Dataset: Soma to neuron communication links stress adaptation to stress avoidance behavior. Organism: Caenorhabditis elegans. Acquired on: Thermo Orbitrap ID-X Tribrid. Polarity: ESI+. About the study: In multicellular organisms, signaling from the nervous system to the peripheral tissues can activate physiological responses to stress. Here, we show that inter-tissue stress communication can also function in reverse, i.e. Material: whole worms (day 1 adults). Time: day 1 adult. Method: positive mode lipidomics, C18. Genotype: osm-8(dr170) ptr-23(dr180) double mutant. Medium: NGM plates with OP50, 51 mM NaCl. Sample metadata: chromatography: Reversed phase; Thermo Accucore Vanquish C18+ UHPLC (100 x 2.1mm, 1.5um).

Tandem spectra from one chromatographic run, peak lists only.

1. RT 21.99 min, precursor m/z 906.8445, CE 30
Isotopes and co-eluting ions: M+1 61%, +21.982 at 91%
605.5662 100, 106.0939 96

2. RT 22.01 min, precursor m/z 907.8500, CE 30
528.9888 95, 206.6539 100, 142.6767 91

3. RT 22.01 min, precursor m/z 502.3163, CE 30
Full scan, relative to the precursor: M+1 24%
426.9892 17, 397.2769 16, 88.1119 100

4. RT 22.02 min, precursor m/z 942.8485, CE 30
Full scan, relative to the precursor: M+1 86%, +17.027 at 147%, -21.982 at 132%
744.0051 100, 405.8415 86, 377.5642 84, 114.4662 84

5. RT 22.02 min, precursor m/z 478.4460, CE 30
88.1119 100

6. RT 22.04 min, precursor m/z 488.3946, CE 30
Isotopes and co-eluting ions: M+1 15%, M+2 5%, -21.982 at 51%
167.8802 53, 124.9394 59, 88.1119 100, 86.0973 55

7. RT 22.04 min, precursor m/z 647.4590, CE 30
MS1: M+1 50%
647.4565 100, 384.8201 15, 351.3214 17, 128.1385 18

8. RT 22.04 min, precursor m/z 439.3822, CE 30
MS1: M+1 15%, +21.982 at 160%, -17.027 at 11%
389.1893 98, 237.4545 93, 150.6866 94, 132.4603 91, 115.2318 93, 98.9136 96, 94.2475 87, 61.1183 93, 60.8868 100

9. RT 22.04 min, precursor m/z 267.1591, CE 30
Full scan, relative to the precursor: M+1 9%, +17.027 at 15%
261.8332 85, 252.0423 82, 242.7793 86, 234.2456 92, 227.0837 94, 226.8416 80, 209.2345 85, 204.7921 80, 147.0953 78, 136.9857 91, 119.1031 100, 103.9095 83, 99.0606 78, 98.1347 85, 89.9447 84, 71.0386 92, 70.9921 80, 66.9949 78

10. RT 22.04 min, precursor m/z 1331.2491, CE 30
515.3804 63, 236.8843 54, 177.1637 56, 163.1486 81, 149.1327 100

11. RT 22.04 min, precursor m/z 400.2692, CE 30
189.7616 43, 148.4342 49, 147.9394 49, 103.0420 42, 88.1119 100, 86.6584 44, 55.3341 42

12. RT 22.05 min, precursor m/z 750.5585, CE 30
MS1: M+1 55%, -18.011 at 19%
595.8057 3, 591.7105 3, 295.4487 3, 243.4237 3, 145.4069 3, 100.7987 3, 88.1119 100

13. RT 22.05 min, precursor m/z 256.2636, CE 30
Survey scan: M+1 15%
256.2632 100, 194.0094 12

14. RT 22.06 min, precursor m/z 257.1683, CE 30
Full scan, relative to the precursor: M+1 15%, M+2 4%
257.1674 100, 52.8996 8

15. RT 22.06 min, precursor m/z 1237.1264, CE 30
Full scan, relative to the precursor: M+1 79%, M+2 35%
351.5821 94, 143.4842 100

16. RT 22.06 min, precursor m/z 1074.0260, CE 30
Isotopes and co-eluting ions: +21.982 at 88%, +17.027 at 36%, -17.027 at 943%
546.0237 75, 473.5118 100, 410.4323 84

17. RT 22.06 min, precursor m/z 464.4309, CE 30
195.0409 5, 88.1119 19, 77.8975 6, 74.0963 100

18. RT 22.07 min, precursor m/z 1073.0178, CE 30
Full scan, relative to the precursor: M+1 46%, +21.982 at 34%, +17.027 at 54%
653.9092 100, 270.4069 84

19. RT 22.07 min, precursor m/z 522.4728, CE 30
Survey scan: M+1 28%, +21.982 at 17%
289.2515 30, 198.8330 30, 143.1784 33, 102.1273 49, 88.1119 100

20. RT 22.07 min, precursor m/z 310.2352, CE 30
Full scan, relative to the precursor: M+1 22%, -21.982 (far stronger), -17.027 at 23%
310.2368 100, 214.8195 74, 210.0875 85, 59.0001 64

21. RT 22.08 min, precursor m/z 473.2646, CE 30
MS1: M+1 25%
244.5809 47, 175.9367 59, 103.7118 47, 86.2265 55, 75.3812 57, 68.5685 52, 67.3156 48, 59.0604 100

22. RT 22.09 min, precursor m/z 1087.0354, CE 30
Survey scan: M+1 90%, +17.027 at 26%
925.7804 96, 573.1398 100, 243.9896 79, 145.8901 88, 119.9259 89

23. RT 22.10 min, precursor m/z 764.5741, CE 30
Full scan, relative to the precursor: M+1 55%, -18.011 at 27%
512.3954 3, 197.8545 3, 103.1314 3, 102.1275 100, 83.0080 2

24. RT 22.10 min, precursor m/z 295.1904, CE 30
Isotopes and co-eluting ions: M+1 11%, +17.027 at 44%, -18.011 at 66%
173.5963 92, 133.1178 81, 131.9403 84, 126.6332 94, 100.8402 100, 54.8906 81

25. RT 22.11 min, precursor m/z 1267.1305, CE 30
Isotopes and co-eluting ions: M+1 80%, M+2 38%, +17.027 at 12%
1082.0347 60, 952.1615 57, 863.5787 76, 587.4942 54, 353.3032 78, 271.8758 58, 163.1502 63, 149.1327 100

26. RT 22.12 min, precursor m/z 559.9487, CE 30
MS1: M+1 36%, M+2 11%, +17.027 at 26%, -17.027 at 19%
543.9032 100, 525.8956 52, 377.3528 29, 100.8379 27, 82.8466 28, 67.1128 28, 60.3559 28

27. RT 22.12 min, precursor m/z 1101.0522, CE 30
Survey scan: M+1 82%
889.9242 100, 253.1253 86, 246.9242 86, 225.3170 73, 178.3368 83, 172.3841 74, 125.6437 76

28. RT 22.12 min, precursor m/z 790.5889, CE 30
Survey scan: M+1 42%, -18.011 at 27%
598.1190 41, 545.5416 46, 544.7413 46, 518.1725 53, 421.7625 49, 341.0707 39, 268.1596 44, 184.0740 78, 133.0853 99, 89.0597 100

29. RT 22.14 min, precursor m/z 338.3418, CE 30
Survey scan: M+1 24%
338.3431 100, 256.2637 66, 196.8784 30, 151.1772 34, 55.9802 33

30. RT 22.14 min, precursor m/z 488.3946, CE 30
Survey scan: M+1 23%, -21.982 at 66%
297.8867 100, 245.2353 91, 74.0964 99, 67.0883 89

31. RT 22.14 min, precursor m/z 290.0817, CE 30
242.2504 43, 233.1398 40, 205.9876 88, 187.9769 100, 169.9646 37, 106.0864 62

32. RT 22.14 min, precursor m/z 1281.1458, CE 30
1215.4874 94, 733.3023 77, 650.4848 90, 618.5574 81, 422.9496 77, 249.2787 100, 147.1155 94

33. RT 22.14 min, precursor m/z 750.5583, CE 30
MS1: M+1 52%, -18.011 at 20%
318.8932 2, 145.4488 3, 88.1119 100, 83.8772 2

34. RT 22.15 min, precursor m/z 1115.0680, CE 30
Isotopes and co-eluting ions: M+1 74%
455.1583 95, 268.9124 100, 209.3567 87, 133.4063 87

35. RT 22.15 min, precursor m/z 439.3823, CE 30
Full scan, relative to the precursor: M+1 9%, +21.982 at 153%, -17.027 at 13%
418.3128 48, 386.2754 48, 231.1387 47, 133.0862 100, 115.0791 49

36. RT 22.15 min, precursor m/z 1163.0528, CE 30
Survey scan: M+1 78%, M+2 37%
391.2698 65, 331.6971 100, 319.0319 80, 184.7098 73

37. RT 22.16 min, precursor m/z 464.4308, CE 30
231.5616 6, 88.1121 14, 79.3541 6, 74.0963 100

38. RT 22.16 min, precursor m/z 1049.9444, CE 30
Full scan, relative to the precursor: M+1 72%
1049.9498 100, 767.6932 6, 454.2482 7, 218.9985 6

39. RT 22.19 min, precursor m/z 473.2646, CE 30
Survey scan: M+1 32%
424.1542 26, 313.2560 28, 288.8026 28, 250.2151 25, 59.0604 100

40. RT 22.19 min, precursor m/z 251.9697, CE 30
227.2816 16, 115.5112 15, 112.6909 15, 102.1275 100

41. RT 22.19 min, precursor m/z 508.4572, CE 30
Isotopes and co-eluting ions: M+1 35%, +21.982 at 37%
449.5614 30, 145.7843 28, 118.1222 47, 116.4603 29, 105.6319 29, 88.1122 100, 84.9880 29

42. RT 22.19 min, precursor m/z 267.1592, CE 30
264.3934 82, 192.4833 75, 121.7395 100, 102.1436 84, 89.6364 89, 57.6260 76

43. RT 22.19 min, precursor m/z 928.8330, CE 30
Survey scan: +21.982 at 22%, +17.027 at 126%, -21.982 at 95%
209.5392 100

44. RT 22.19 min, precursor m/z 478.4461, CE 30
89.1154 2, 88.1119 100

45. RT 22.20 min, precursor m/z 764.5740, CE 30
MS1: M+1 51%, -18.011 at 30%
666.8531 3, 644.8087 3, 432.1919 3, 116.0572 3, 102.1275 100

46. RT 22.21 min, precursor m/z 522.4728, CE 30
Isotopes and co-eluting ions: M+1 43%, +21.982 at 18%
210.9075 33, 120.8155 34, 120.6407 37, 101.1976 34, 88.1121 100, 77.3421 37

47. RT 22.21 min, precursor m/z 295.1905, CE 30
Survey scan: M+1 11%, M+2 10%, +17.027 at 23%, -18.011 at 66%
288.8688 96, 90.4827 99, 78.5922 94, 60.3507 100

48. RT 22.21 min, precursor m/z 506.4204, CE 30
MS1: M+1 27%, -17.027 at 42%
152.4108 31, 105.6349 27, 88.1120 100, 72.8061 27, 55.2764 25

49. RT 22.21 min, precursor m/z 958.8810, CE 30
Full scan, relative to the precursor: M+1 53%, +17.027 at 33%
461.2791 91, 372.7143 85, 311.0052 87, 181.9754 84, 179.9615 85, 145.0283 100, 107.0896 91

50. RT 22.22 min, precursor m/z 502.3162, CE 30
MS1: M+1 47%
378.1822 21, 287.6818 22, 259.2816 23, 215.8600 22, 88.1119 100

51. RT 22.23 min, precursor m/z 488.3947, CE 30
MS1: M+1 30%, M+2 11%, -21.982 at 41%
133.0951 100, 74.8849 83, 74.0961 94, 65.9428 100

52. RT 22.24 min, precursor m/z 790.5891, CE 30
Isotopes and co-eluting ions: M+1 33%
362.4660 35, 300.5061 31, 243.6526 35, 220.3222 35, 184.0727 83, 133.0860 93, 89.0597 100

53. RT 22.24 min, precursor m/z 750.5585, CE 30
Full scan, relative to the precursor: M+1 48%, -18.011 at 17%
611.7083 2, 396.2108 2, 380.9597 2, 294.7309 2, 291.2512 2, 271.7626 3, 88.1119 100

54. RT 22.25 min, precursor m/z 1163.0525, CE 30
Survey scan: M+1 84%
889.7798 100, 545.4247 66

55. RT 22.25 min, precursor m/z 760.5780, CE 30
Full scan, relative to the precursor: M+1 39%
579.4265 39, 373.8687 40, 249.9689 38, 184.0737 50, 157.9113 44, 135.0333 34, 133.0860 100, 89.0599 82, 81.0122 35

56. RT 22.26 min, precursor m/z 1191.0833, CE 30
859.7616 100, 858.1962 94

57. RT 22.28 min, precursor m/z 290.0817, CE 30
246.0174 58, 218.7513 41, 205.9888 72, 196.9921 39, 187.9763 100, 169.9657 44, 91.1027 35, 81.0866 35

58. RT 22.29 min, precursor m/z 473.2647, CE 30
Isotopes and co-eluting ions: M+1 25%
329.1440 35, 111.1345 35, 102.1279 38, 88.1118 49, 59.0604 100

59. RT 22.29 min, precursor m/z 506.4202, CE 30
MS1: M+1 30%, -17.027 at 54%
284.8200 39, 253.9859 37, 187.0423 37, 150.1444 34, 108.8509 40, 91.0572 44, 88.1120 100

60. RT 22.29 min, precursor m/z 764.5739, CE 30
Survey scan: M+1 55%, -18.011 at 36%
224.8262 2, 157.7536 2, 147.6172 2, 124.4601 2, 121.1556 2, 109.5819 2, 102.1275 100

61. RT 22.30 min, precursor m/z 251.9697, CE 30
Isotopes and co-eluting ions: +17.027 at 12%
192.6052 14, 102.1277 100, 88.1118 18, 87.2073 14, 85.5838 16, 80.9875 14

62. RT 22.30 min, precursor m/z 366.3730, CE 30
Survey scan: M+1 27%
366.3696 100, 284.2958 94, 109.5185 76, 78.3155 72

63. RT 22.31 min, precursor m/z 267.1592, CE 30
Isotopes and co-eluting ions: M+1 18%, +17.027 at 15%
154.2549 77, 140.5682 73, 129.2637 100, 81.0846 79, 62.2031 76, 56.4902 77, 51.4619 90

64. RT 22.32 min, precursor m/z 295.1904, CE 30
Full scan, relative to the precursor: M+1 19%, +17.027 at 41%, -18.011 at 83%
229.4117 78, 223.7736 100, 219.8434 88, 199.8734 80, 172.7205 90, 138.5557 79, 93.5484 73, 91.5007 92, 71.7787 88, 67.2053 84

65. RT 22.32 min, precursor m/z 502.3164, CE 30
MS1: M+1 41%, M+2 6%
374.4385 22, 88.1116 100, 74.3394 20

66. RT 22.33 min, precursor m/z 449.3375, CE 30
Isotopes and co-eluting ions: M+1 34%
82.0234 18, 70.0742 15, 59.0603 100, 53.9257 15

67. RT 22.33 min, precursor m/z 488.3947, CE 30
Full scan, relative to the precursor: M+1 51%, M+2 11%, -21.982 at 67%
225.5079 77, 170.1415 100, 115.2543 71, 102.8212 78, 81.4434 84, 73.7317 85, 57.0435 88, 55.3767 82

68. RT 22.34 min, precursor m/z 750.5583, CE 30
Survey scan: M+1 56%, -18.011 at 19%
114.0324 2, 88.1119 100, 84.3385 2, 82.6562 3, 82.6498 3

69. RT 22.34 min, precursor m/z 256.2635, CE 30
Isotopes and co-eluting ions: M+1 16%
256.2635 100, 194.0096 16

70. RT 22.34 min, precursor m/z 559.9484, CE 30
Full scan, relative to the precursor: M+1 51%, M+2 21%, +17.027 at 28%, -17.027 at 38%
543.9054 100, 525.8961 83, 196.4261 58, 133.0859 61, 117.6050 51, 91.7111 59

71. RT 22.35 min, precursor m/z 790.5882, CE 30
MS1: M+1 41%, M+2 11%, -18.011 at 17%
748.0815 53, 583.8945 56, 184.0741 76, 142.8252 51, 133.0861 100, 89.0599 98, 85.9407 52

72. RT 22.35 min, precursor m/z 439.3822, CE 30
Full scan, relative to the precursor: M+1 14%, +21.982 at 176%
116.7830 79, 81.9044 100

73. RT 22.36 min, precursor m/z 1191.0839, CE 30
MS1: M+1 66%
942.9463 100, 441.5198 86, 246.9576 85

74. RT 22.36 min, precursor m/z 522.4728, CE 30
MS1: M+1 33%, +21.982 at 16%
336.2381 57, 201.9766 50, 102.1275 70, 88.1118 100
